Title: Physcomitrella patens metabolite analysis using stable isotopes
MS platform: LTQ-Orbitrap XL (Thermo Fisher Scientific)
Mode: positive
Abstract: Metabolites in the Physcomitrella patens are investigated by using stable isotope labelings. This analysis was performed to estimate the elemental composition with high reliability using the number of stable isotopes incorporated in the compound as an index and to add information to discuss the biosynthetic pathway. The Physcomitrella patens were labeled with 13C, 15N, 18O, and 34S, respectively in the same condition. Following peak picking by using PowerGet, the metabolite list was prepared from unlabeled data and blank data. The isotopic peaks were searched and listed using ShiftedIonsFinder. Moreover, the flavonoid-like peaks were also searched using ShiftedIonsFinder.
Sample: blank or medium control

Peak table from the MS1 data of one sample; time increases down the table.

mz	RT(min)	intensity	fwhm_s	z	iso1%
750.399	7.60	1.0e4	44	-	-
190.048	7.60	7.3e3	28	-	-
642.346	7.60	7.2e3	46	-	-
195.092	7.60	7.0e3	28	-	-
321.962	7.60	6.3e3	46	-	-
509.270	7.60	4.1e3	31	-	-
169.027	7.60	3.8e3	25	-	-
295.012	7.60	3.2e3	23	-	-
739.203	7.60	3.2e3	13	-	-
748.402	7.64	1.7e4	59	-	-
561.311	7.64	1.3e4	59	-	-
444.058	7.64	1.0e4	82	-	-
399.219	7.64	8.9e3	56	-	-
613.330	7.64	6.0e3	44	-	-
615.327	7.64	5.8e3	36	-	-
723.380	7.64	4.7e3	44	-	-
242.054	7.64	4.4e3	38	-	-
578.470	7.64	4.3e3	35	-	-
588.308	7.64	4.1e3	36	-	-
211.952	7.64	3.5e3	28	-	-
363.023	7.64	3.5e3	118	-	-
633.146	7.64	3.5e3	26	-	-
534.292	7.68	1.4e4	75	-	-
131.930	7.68	1.1e4	589	-	-
299.913	7.68	7.6e3	41	-	-
480.254	7.68	6.5e3	44	-	-
778.422	7.68	4.1e3	21	-	-
393.220	7.68	4.1e3	26	-	-
247.943	7.68	3.3e3	31	-	-
258.886	7.68	3.3e3	44	-	-
533.299	7.68	3.3e3	28	-	-
288.217	7.68	3.2e3	36	-	-
280.004	7.73	1.2e4	95	-	-
246.996	7.73	9.0e3	331	-	-
281.001	7.73	7.6e3	44	-	-
297.015	7.73	7.5e3	142	-	-
277.009	7.73	6.0e3	129	-	-
452.264	7.73	5.9e3	95	-	-
128.107	7.73	3.9e3	149	-	-
428.236	7.73	3.9e3	31	-	-
